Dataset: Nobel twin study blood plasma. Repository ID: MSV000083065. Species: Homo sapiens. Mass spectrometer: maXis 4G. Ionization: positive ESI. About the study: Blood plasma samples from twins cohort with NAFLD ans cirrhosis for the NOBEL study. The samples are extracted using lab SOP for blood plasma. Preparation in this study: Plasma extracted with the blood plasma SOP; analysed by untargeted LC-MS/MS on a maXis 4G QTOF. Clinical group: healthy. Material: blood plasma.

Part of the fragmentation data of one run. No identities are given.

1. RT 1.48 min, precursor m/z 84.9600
84.0453; 41,
84.0849; 11,
84.9619; 100,
85.0236; 4,
85.0844; 9

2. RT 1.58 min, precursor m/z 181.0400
79.0228; 5,
88.9285; 6,
93.0709; 6,
96.9683; 4,
97.0073; 5,
97.9690; 20,
99.9499; 5,
100.9315; 6,
108.0457; 6,
113.9630; 24,
115.9820; 8,
118.9419; 11,
119.0094; 7,
122.0602; 5,
125.9914; 5,
128.9437; 8,
136.0772; 5,
140.9626; 5,
141.9592; 56,
149.0481; 4,
150.9715; 5,
157.9711; 15,
158.9737; 5,
159.9686; 100,
163.0192; 6,
163.0362; 8,
165.0107; 6,
177.9839; 5

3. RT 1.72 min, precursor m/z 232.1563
84.9591; 13,
85.0276; 26,
86.0997; 13,
125.9872; 16,
127.0274; 10,
130.0823; 10,
142.0698; 12,
143.0408; 10,
144.1011; 20,
145.0045; 9,
157.9886; 8,
162.0354; 11,
162.9675; 7,
169.0191; 10,
173.0851; 11,
173.1382; 11,
174.0909; 11,
175.0063; 7,
179.9548; 11,
181.0343; 11,
188.9850; 14,
189.0159; 11,
205.0182; 15,
207.9656; 9,
211.0130; 5,
215.0189; 14,
222.8106; 10,
232.1554; 100

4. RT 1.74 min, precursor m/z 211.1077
98.0596; 12,
108.9880; 3,
112.9660; 2,
134.0684; 5,
137.0988; 6,
139.0050; 13,
141.0214; 7,
150.0457; 8,
158.9826; 4,
161.9934; 2,
162.0704; 3,
165.0907; 5,
168.9466; 4,
171.0298; 6,
174.9700; 5,
175.1157; 6,
186.9361; 3,
211.1081; 100

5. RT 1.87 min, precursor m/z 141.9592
83.0479; 39,
89.9396; 52,
90.9504; 30,
100.9419; 28,
102.0947; 59,
113.9652; 37,
115.0576; 100,
116.0483; 48,
117.9598; 30,
125.0263; 55,
125.9599; 26,
131.9752; 93,
133.0115; 24,
141.9601; 41

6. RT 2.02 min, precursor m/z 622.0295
140.0671; 2,
171.9539; 2,
182.9757; 3,
206.9649; 2,
212.9158; 4,
227.9269; 3,
228.9079; 2,
245.9390; 7,
247.9314; 4,
251.9216; 2,
269.9367; 4,
274.9369; 3,
287.9443; 3,
291.7581; 2,
309.9540; 2,
329.9544; 3,
348.9931; 2,
415.9809; 3,
425.2320; 2,
455.9944; 2,
475.9937; 3,
477.0050; 2,
477.9902; 8,
540.0067; 12,
541.0126; 2,
558.0137; 3,
608.5259; 2,
622.0295; 100

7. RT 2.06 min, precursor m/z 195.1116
85.9443; 2,
98.0483; 8,
109.0673; 6,
135.0458; 11,
139.0068; 6,
139.1124; 5,
145.0840; 2,
153.0121; 5,
163.0801; 6,
167.0773; 3,
168.0538; 12,
169.0539; 3,
169.9897; 6,
177.0948; 6,
178.1022; 5,
179.1268; 4,
188.0052; 7,
191.0553; 7,
193.0428; 7,
195.1132; 100

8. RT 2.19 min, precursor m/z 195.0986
82.0643; 12,
91.0575; 12,
97.0303; 9,
98.9848; 15,
107.0509; 18,
113.9630; 17,
120.0455; 12,
124.1072; 13,
128.9838; 9,
135.0158; 14,
135.0423; 27,
136.0457; 9,
138.0656; 25,
139.1246; 12,
140.9557; 13,
149.0246; 8,
151.0204; 11,
155.0283; 15,
169.1325; 23,
173.1186; 18,
174.0714; 17,
181.0534; 9,
195.0984; 100

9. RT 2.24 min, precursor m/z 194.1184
107.0540; 11,
116.9983; 11,
129.0168; 12,
131.9732; 9,
133.0928; 10,
134.0170; 15,
135.0449; 19,
135.0819; 9,
136.0496; 11,
137.0606; 11,
138.0671; 11,
140.0373; 7,
149.0240; 8,
150.9325; 6,
165.0043; 10,
172.9714; 11,
174.9544; 14,
189.0401; 10,
194.1150; 100

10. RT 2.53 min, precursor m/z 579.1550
84.9609; 7,
86.0578; 12,
186.0348; 9,
199.0324; 7,
202.1100; 14,
203.0554; 6,
203.1158; 7,
247.0073; 7,
279.0946; 6,
301.0720; 100,
302.0823; 23,
305.0041; 8,
319.0471; 8,
336.0510; 7,
341.1225; 8,
395.0049; 7,
410.1435; 7,
437.4920; 9,
450.9514; 7,
461.1774; 7,
463.0627; 9,
466.9695; 10,
474.8913; 8,
479.9193; 8,
499.9997; 7,
501.3429; 20,
505.2213; 7,
532.8584; 8

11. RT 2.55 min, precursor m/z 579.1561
96.9206; 8,
132.9670; 8,
144.0959; 8,
148.9755; 7,
179.0814; 10,
186.0349; 7,
198.0473; 10,
203.0181; 6,
221.0279; 8,
223.0473; 9,
226.0221; 8,
244.9720; 7,
255.9015; 9,
301.0711; 100,
302.0851; 20,
339.2196; 8,
350.9713; 8,
378.0260; 7,
392.0842; 6,
413.1857; 8,
431.8528; 7,
453.0338; 7,
462.9262; 6,
470.7975; 8,
500.9779; 7,
501.3479; 7,
535.1852; 10,
559.2254; 7

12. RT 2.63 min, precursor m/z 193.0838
75.0239; 29,
99.0880; 15,
132.9959; 17,
133.0350; 23,
133.0509; 21,
133.0890; 17,
135.0435; 24,
137.9655; 21,
149.0855; 100,
150.0134; 28,
150.0889; 41,
159.1199; 23,
162.9724; 19,
164.9472; 21,
177.0591; 30,
181.0743; 25,
193.0849; 91

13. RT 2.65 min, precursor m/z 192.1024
86.9561; 4,
99.0021; 2,
105.9629; 4,
107.0469; 3,
110.9716; 5,
111.9353; 6,
116.9672; 5,
117.0395; 5,
124.9670; 4,
132.0225; 4,
133.0987; 5,
135.0464; 3,
135.0587; 3,
146.8983; 3,
147.0038; 7,
149.9592; 3,
150.0131; 6,
150.1021; 5,
151.9475; 4,
161.0777; 1,
164.9872; 3,
168.0240; 2,
173.9439; 4,
180.9932; 5,
192.1037; 100

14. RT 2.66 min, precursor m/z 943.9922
158.0901; 15,
175.0371; 16,
203.0620; 24,
211.0591; 16,
276.0237; 19,
303.8214; 18,
386.0827; 21,
393.0351; 16,
426.8534; 25,
431.3983; 15,
466.9512; 14,
522.8554; 15,
524.9161; 16,
539.9315; 17,
594.8909; 23,
618.8189; 19,
628.9633; 18,
635.9181; 15,
647.9594; 14,
652.0414; 17,
668.8127; 15,
673.9512; 20,
740.8256; 18,
762.0122; 15,
827.9026; 17,
858.3641; 16,
882.6401; 17,
943.9875; 100

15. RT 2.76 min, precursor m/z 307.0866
101.0595; 12,
109.0641; 11,
120.0402; 9,
123.0797; 17,
124.0721; 8,
125.0965; 14,
136.0429; 27,
138.0534; 5,
171.0689; 15,
184.0068; 15,
186.0367; 10,
187.0296; 14,
200.9208; 7,
202.1084; 19,
203.8100; 19,
207.0508; 5,
213.1354; 12,
215.0383; 8,
218.8672; 12,
220.9988; 13,
241.1003; 10,
265.0619; 13,
268.0152; 14,
284.0089; 17,
284.7771; 9,
305.2411; 22,
307.0894; 100

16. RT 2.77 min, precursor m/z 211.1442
86.0993; 12,
86.9651; 11,
98.0620; 10,
98.9877; 17,
101.0470; 10,
123.0414; 12,
126.9506; 9,
131.9371; 8,
142.9806; 10,
145.0148; 7,
146.9765; 17,
149.0270; 15,
150.9370; 11,
154.0724; 12,
168.9501; 9,
175.1019; 8,
176.1120; 11,
183.1433; 22,
192.0570; 5,
193.9963; 10,
194.0322; 12,
195.1227; 10,
199.0601; 12,
211.1465; 100

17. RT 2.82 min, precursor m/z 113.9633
79.0524; 10,
90.9477; 10,
92.0313; 16,
97.0650; 12,
98.0289; 14,
98.9883; 8,
99.0298; 14,
113.9639; 100

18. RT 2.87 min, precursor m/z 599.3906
102.0919; 94,
145.0500; 24,
153.0880; 14,
160.0700; 19,
167.9230; 15,
184.1698; 27,
210.1122; 13,
216.1238; 39,
224.0206; 18,
238.9278; 12,
242.7329; 23,
246.0026; 12,
268.0251; 13,
278.0831; 17,
289.9098; 14,
302.1916; 12,
302.9337; 16,
316.1028; 19,
317.1756; 14,
334.8869; 12,
369.9299; 13,
410.9603; 12,
416.2325; 28,
451.2040; 11,
452.1793; 15,
506.1409; 14,
523.7477; 14,
599.3911; 100

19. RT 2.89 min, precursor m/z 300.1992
81.0697; 4,
84.0813; 3,
102.0909; 31,
103.0949; 2,
115.0384; 3,
123.1164; 18,
124.1197; 5,
145.0504; 9,
159.0670; 6,
184.1685; 3,
193.1392; 100,
202.1078; 22,
203.1106; 2,
206.1450; 7,
216.1231; 11,
228.1232; 2,
234.1768; 3,
300.1996; 87

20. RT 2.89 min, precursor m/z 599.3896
102.0542; 8,
102.0896; 11,
123.1162; 15,
124.1186; 6,
128.1038; 8,
134.0965; 7,
159.0640; 7,
181.0799; 9,
194.9662; 8,
202.1033; 12,
203.0551; 6,
216.1220; 18,
235.0264; 7,
242.1353; 7,
257.9519; 7,
298.2063; 6,
303.1928; 8,
310.0988; 8,
316.9807; 8,
324.2133; 7,
344.0328; 7,
385.2650; 6,
387.1427; 12,
393.4591; 10,
497.6629; 9,
509.6663; 6,
595.0532; 8,
599.3931; 100

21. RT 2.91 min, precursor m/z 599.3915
102.0906; 19,
103.0940; 7,
123.1176; 11,
132.9842; 8,
159.0653; 9,
160.0995; 7,
174.9817; 9,
182.0766; 10,
189.1091; 10,
216.1234; 8,
244.9580; 9,
252.9209; 9,
339.2249; 8,
344.9567; 10,
359.8521; 9,
416.2165; 9,
442.3098; 9,
446.1732; 10,
464.8869; 9,
474.9050; 8,
491.3528; 11,
501.0664; 11,
531.0012; 8,
560.9536; 8,
561.2330; 10,
571.2082; 9,
593.3395; 11,
599.3898; 100

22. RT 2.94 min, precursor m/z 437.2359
95.0584; 14,
128.1091; 11,
136.0874; 13,
137.0587; 11,
156.0743; 13,
164.1200; 26,
173.0478; 11,
175.0336; 11,
203.0462; 11,
220.1105; 34,
227.0101; 12,
235.1552; 61,
254.8988; 11,
255.1588; 11,
263.1480; 19,
276.9177; 17,
278.9346; 15,
289.1251; 14,
292.1944; 14,
310.1032; 11,
312.9749; 13,
319.9147; 11,
355.9724; 11,
377.1743; 12,
381.0114; 13,
394.2511; 13,
433.7536; 11,
437.2399; 100

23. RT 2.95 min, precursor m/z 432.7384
89.0598; 18,
102.0923; 15,
123.1156; 14,
145.0186; 14,
176.0771; 13,
179.1156; 15,
193.0814; 17,
201.1260; 20,
211.9438; 14,
224.1774; 16,
274.8850; 17,
283.0276; 19,
287.9280; 13,
292.2193; 20,
302.9596; 23,
315.9174; 20,
318.1322; 16,
321.0188; 23,
333.9572; 16,
348.1843; 14,
352.9928; 13,
355.0976; 18,
358.2350; 15,
362.2216; 14,
392.7548; 19,
393.2713; 14,
403.2273; 14,
432.7371; 100

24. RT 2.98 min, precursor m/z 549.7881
110.0702; 19,
132.0109; 9,
229.9485; 8,
251.9867; 7,
278.9088; 9,
286.1797; 10,
292.9742; 9,
300.0125; 9,
338.9493; 7,
357.1562; 9,
400.9224; 8,
413.9491; 12,
440.9563; 7,
452.8514; 8,
463.2873; 11,
481.2448; 8,
488.0966; 8,
489.4831; 10,
506.0723; 9,
510.0197; 9,
510.4902; 8,
516.5043; 8,
526.9915; 11,
530.5631; 10,
538.2524; 9,
540.2787; 9,
548.0586; 8,
549.7927; 100

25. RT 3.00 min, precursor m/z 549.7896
83.0572; 12,
110.0724; 29,
128.0572; 7,
130.0550; 8,
169.0763; 6,
175.1152; 8,
248.9110; 7,
271.1749; 6,
282.9191; 6,
286.1830; 10,
324.1421; 15,
325.9118; 6,
331.1958; 8,
343.9274; 7,
358.8039; 7,
381.4200; 6,
388.0090; 6,
390.9637; 10,
407.6572; 7,
421.9972; 6,
428.1872; 6,
437.0136; 6,
448.8885; 6,
453.1458; 6,
473.7303; 6,
498.4991; 11,
519.0160; 9,
549.7919; 100

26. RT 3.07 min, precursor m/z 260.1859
80.9496; 3,
85.0294; 24,
99.0804; 4,
115.0722; 3,
121.0249; 5,
129.9793; 3,
144.1043; 5,
150.9836; 4,
159.9581; 4,
160.0828; 3,
167.1013; 4,
175.0038; 9,
184.0103; 5,
184.0926; 4,
185.0125; 3,
185.9843; 5,
187.1256; 4,
189.9298; 4,
191.0007; 3,
201.1140; 16,
202.0995; 2,
209.1511; 3,
213.1551; 5,
218.8492; 2,
236.0125; 3,
237.0414; 4,
243.0974; 4,
260.1886; 100

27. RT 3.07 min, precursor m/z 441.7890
84.0827; 14,
86.0943; 9,
102.0923; 12,
124.1186; 8,
128.1066; 10,
145.0477; 23,
147.0616; 8,
167.0883; 10,
183.0887; 9,
184.1052; 9,
189.9886; 8,
216.1264; 11,
227.9622; 8,
234.1828; 12,
244.9245; 8,
255.0872; 8,
285.1780; 9,
300.1315; 10,
335.2308; 9,
340.9769; 12,
358.0714; 9,
371.0286; 9,
375.0217; 12,
386.1318; 8,
421.1259; 11,
422.2588; 9,
440.2118; 8,
441.7908; 100

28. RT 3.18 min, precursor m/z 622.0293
102.0540; 5,
125.9921; 6,
132.1043; 3,
167.1124; 3,
167.9372; 3,
225.9395; 3,
227.9260; 4,
243.9435; 3,
245.9394; 6,
248.9793; 3,
275.9420; 3,
287.9473; 4,
308.9432; 3,
329.9628; 4,
331.9554; 4,
336.9352; 3,
393.9751; 8,
397.0111; 3,
413.9785; 5,
415.9758; 4,
455.9895; 4,
457.9846; 3,
477.9900; 3,
534.9421; 3,
540.0008; 13,
542.2021; 3,
573.3513; 3,
622.0277; 100

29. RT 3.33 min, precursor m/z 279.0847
98.9876; 17,
114.9509; 10,
133.8237; 11,
144.9964; 15,
159.0877; 10,
171.1296; 11,
176.0740; 5,
178.9584; 11,
197.0052; 9,
203.0077; 7,
206.9860; 6,
221.0362; 11,
221.0756; 11,
224.0356; 13,
229.9916; 6,
231.0847; 7,
235.8857; 10,
239.2338; 8,
239.9661; 3,
255.0574; 9,
261.0731; 54,
274.0610; 9,
274.8984; 5,
279.0880; 100

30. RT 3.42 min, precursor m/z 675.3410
98.0618; 13,
120.0830; 17,
129.1010; 39,
157.0964; 14,
164.0926; 13,
178.1289; 13,
199.1140; 28,
216.1364; 13,
226.1160; 19,
244.1297; 15,
247.0735; 24,
309.1115; 16,
344.1298; 22,
396.0307; 14,
412.3009; 14,
426.0136; 16,
428.9912; 14,
458.2670; 13,
464.2451; 14,
478.7945; 13,
479.0757; 14,
531.1096; 16,
579.0767; 13,
622.2097; 13,
638.7819; 16,
669.3341; 13,
672.3961; 17,
675.3423; 100

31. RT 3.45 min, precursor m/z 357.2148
80.9483; 10,
81.0324; 15,
85.0294; 11,
115.0373; 18,
130.0667; 9,
132.1036; 10,
136.0861; 11,
140.1416; 10,
195.0301; 13,
197.0349; 19,
199.9996; 14,
215.0409; 11,
216.1223; 32,
233.0355; 12,
249.0438; 10,
250.1521; 18,
259.0095; 10,
275.1064; 22,
276.1393; 11,
279.2260; 11,
289.1839; 12,
291.1979; 14,
299.1233; 11,
313.2072; 17,
325.1189; 10,
326.9231; 10,
340.1545; 13,
357.2141; 100

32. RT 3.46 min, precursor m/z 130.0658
83.0848; 10,
87.0069; 10,
88.9523; 4,
106.9610; 8,
110.9806; 8,
113.0367; 8,
116.9846; 7,
127.0851; 8,
130.0649; 100

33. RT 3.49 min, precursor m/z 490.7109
110.0705; 8,
187.9728; 3,
196.0357; 4,
197.1035; 4,
222.0582; 4,
231.0621; 3,
232.0677; 3,
232.1142; 3,
249.0522; 3,
262.0998; 3,
278.1299; 3,
283.1004; 4,
304.0867; 4,
355.1375; 3,
363.1216; 5,
372.9617; 3,
378.1219; 4,
398.9671; 4,
402.8977; 3,
406.1004; 5,
411.1711; 4,
425.1612; 4,
431.0350; 3,
434.1647; 6,
434.6714; 3,
438.1566; 5,
455.0998; 3,
490.7122; 100

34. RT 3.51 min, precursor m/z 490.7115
86.0938; 8,
110.0697; 20,
123.1160; 7,
130.0641; 8,
143.0847; 5,
227.1441; 6,
230.1238; 10,
233.1116; 7,
255.0978; 8,
257.1532; 8,
267.1198; 6,
282.0301; 6,
295.0049; 5,
300.0778; 5,
311.1084; 7,
313.0789; 9,
314.0764; 7,
324.1989; 8,
359.9774; 6,
368.3815; 7,
375.0410; 6,
396.2855; 6,
413.1667; 7,
425.1734; 6,
434.6643; 14,
463.1390; 7,
473.2187; 8,
490.7110; 100

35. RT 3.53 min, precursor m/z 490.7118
86.0982; 11,
99.0732; 13,
110.0715; 39,
156.0845; 11,
160.9965; 16,
161.1343; 12,
171.1151; 11,
199.0853; 10,
212.8854; 10,
232.1009; 11,
270.8941; 11,
285.1371; 13,
309.1248; 10,
319.2347; 11,
327.2235; 16,
339.1320; 12,
350.1034; 10,
363.9709; 11,
367.2069; 12,
369.7110; 13,
377.0414; 17,
404.1738; 11,
409.6687; 15,
471.1537; 10,
475.7041; 11,
481.7108; 12,
488.2654; 12,
490.7151; 100

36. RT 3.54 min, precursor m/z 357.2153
82.0744; 4,
95.0866; 4,
99.0415; 5,
102.0852; 4,
123.1184; 15,
140.1460; 5,
142.9496; 5,
143.0954; 36,
145.0520; 6,
172.0789; 5,
177.0238; 5,
192.9368; 4,
202.1068; 20,
202.1366; 4,
216.1227; 56,
217.1278; 7,
237.0142; 5,
239.1424; 5,
245.1495; 4,
250.0625; 4,
250.1553; 100,
258.8778; 4,
259.0901; 4,
294.9710; 4,
306.9979; 4,
315.1941; 4,
353.0039; 4,
357.2177; 42

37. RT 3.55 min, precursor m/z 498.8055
81.0713; 23,
83.0203; 16,
95.0872; 19,
123.1169; 19,
149.0547; 16,
159.0672; 46,
189.0458; 15,
203.0680; 74,
216.1212; 33,
217.1242; 16,
236.9899; 19,
239.0227; 23,
251.1233; 26,
282.9357; 15,
284.1870; 16,
316.9338; 17,
342.9231; 22,
344.0788; 21,
375.0386; 19,
382.0556; 21,
391.7294; 34,
404.8298; 16,
417.0447; 17,
433.0729; 22,
469.1911; 16,
487.2238; 19,
496.1855; 16,
498.8003; 100

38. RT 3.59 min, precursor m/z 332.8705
81.0673; 19,
84.0821; 21,
84.9601; 18,
86.9739; 23,
99.0415; 32,
115.0366; 36,
123.1156; 56,
143.0965; 89,
159.0678; 55,
171.9882; 26,
190.1265; 31,
202.1062; 100,
216.1252; 77,
240.1087; 23,
248.0844; 19,
248.7311; 21,
250.1570; 97,
261.8353; 66,
262.0367; 19,
262.1651; 37,
266.0270; 23,
285.1867; 18,
288.8643; 18,
291.1834; 18,
293.1058; 20,
294.0640; 20,
294.1295; 21,
331.2191; 39

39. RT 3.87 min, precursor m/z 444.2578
85.0310; 6,
86.0829; 6,
93.9586; 6,
115.0406; 7,
123.1231; 7,
159.0644; 8,
166.0852; 7,
169.1057; 6,
191.1130; 7,
203.1229; 7,
205.1306; 6,
216.1254; 41,
230.1394; 41,
231.0916; 7,
266.0450; 7,
282.1626; 6,
298.2014; 9,
299.1380; 8,
319.1204; 6,
319.9562; 8,
353.9763; 6,
360.0271; 6,
362.0025; 6,
389.8106; 6,
397.1539; 8,
403.2907; 7,
442.2896; 7,
444.2611; 100

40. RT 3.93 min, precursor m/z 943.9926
126.0533; 16,
129.0680; 21,
186.0921; 26,
202.0816; 17,
216.9816; 18,
264.1608; 16,
399.1586; 17,
425.9099; 18,
429.0454; 16,
455.1773; 17,
480.1024; 16,
502.9539; 19,
506.5570; 18,
593.5292; 16,
678.9929; 23,
684.8507; 24,
687.1754; 16,
706.0007; 18,
708.4523; 19,
711.1218; 17,
728.3749; 18,
730.0174; 18,
806.1559; 17,
808.7046; 17,
831.7790; 16,
928.9890; 16,
937.0229; 23,
943.9969; 100

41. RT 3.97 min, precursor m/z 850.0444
83.0260; 14,
216.0962; 12,
240.1440; 16,
246.9149; 12,
290.0018; 12,
296.0610; 15,
310.2074; 14,
347.0490; 13,
375.1907; 14,
415.9472; 12,
417.1747; 12,
472.2650; 18,
482.1038; 14,
483.0523; 14,
531.0195; 16,
554.7883; 12,
572.8970; 12,
629.9612; 15,
630.9659; 13,
638.9166; 14,
675.9666; 17,
732.8651; 14,
740.5087; 18,
754.4412; 14,
761.2659; 13,
808.0039; 100,
809.0220; 22,
850.0527; 17

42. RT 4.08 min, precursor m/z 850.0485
122.0653; 7,
152.1096; 6,
160.0376; 7,
203.0557; 6,
221.9557; 8,
245.9353; 9,
249.1871; 6,
304.8797; 7,
308.8601; 7,
312.8889; 8,
338.1350; 9,
348.1138; 7,
363.0748; 9,
399.2477; 8,
439.5390; 11,
462.9244; 7,
558.1620; 8,
571.1894; 7,
585.4172; 7,
613.0079; 6,
623.9636; 7,
675.9921; 12,
716.0014; 6,
730.0811; 8,
730.1528; 9,
747.0565; 9,
808.0029; 100,
811.5385; 9

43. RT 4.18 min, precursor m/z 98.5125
87.0033; 51,
87.5267; 7,
96.0115; 100,
96.0340; 19,
96.5304; 20

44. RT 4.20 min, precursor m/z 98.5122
82.9981; 15,
87.0047; 100,
87.5259; 27,
88.0063; 23,
95.5360; 18,
95.5552; 5,
98.5130; 19

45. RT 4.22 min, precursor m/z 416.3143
112.9916; 6,
133.0982; 10,
143.0939; 4,
162.1004; 5,
166.0505; 7,
172.8851; 4,
180.0803; 5,
189.0423; 5,
211.1113; 5,
238.1179; 5,
242.1076; 4,
254.1221; 4,
260.8615; 4,
262.0996; 7,
269.0037; 5,
271.1486; 6,
275.9536; 4,
277.1202; 6,
281.2044; 4,
293.1755; 6,
299.1411; 40,
300.1371; 4,
318.0441; 6,
337.2077; 9,
349.1369; 5,
357.9895; 6,
376.9623; 5,
416.3146; 100

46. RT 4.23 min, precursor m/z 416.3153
95.0823; 3,
116.1028; 3,
121.1016; 4,
133.0855; 3,
148.9886; 3,
171.0985; 3,
180.8845; 4,
181.0827; 4,
193.0994; 3,
194.0943; 3,
197.1042; 4,
201.1038; 4,
212.1336; 5,
225.1008; 6,
230.9193; 3,
239.1164; 11,
240.2023; 7,
245.1509; 3,
266.1658; 4,
271.1435; 10,
272.1514; 3,
272.8184; 4,
279.1564; 3,
299.1408; 56,
300.1419; 9,
321.1877; 4,
383.1413; 5,
416.3156; 100

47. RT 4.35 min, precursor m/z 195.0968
83.9281; 35,
95.0866; 56,
107.0468; 33,
110.0687; 36,
121.0292; 50,
135.0514; 50,
138.0659; 27,
149.0601; 100,
166.0350; 74,
167.9078; 17,
171.0032; 64,
172.9503; 48,
183.0567; 56

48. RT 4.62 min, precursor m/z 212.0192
83.0086; 21,
90.0546; 16,
95.0510; 18,
98.9755; 25,
111.8758; 7,
113.0977; 17,
122.0027; 7,
124.0184; 13,
151.1141; 16,
153.0887; 9,
159.9834; 16,
163.1165; 11,
164.9952; 12,
167.9934; 39,
168.9474; 25,
169.0013; 17,
169.9530; 11,
169.9853; 13,
189.0452; 20,
189.0759; 11,
193.0852; 21,
193.1209; 14,
194.0118; 16,
195.1277; 14,
212.0174; 100

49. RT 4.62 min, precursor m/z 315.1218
85.0268; 15,
120.8897; 5,
124.9979; 5,
134.8848; 5,
136.9354; 5,
150.0625; 5,
163.1519; 5,
165.0875; 7,
175.0445; 7,
186.0989; 5,
187.0340; 8,
194.1084; 5,
195.0002; 7,
198.8958; 5,
200.1052; 7,
213.0042; 10,
231.0178; 5,
231.1532; 6,
237.0225; 6,
252.0935; 6,
255.1600; 11,
257.1137; 6,
258.2573; 7,
265.0966; 5,
301.9130; 6,
313.1861; 8,
313.2152; 9,
315.1210; 100

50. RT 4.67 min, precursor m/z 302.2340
85.0293; 100,
95.0084; 23,
123.0432; 11,
132.9407; 11,
135.0805; 19,
137.0993; 21,
167.8409; 11,
172.9767; 9,
176.9436; 12,
187.0638; 13,
188.9971; 18,
208.9735; 17,
214.0273; 12,
221.1099; 11,
234.1127; 21,
243.1628; 38,
244.1620; 12,
257.1461; 14,
258.8660; 10,
261.1540; 16,
261.9911; 12,
267.0557; 16,
268.1628; 13,
276.2886; 13,
281.1094; 11,
286.1126; 10,
292.0527; 13,
302.2351; 94

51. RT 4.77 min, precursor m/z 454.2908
123.0691; 44,
147.0785; 59,
158.0813; 69,
197.1261; 49,
206.0567; 59,
215.9589; 53,
221.0827; 56,
231.1758; 51,
242.9363; 41,
261.2036; 66,
267.1743; 49,
277.1353; 47,
306.2376; 41,
309.1367; 39,
317.0347; 37,
321.2602; 100,
322.2600; 47,
324.8454; 46,
327.0161; 53,
340.2737; 47,
354.8781; 54,
367.0114; 57,
387.1430; 46,
388.1752; 49,
410.1567; 39,
414.2990; 97,
416.3140; 50,
452.2050; 44
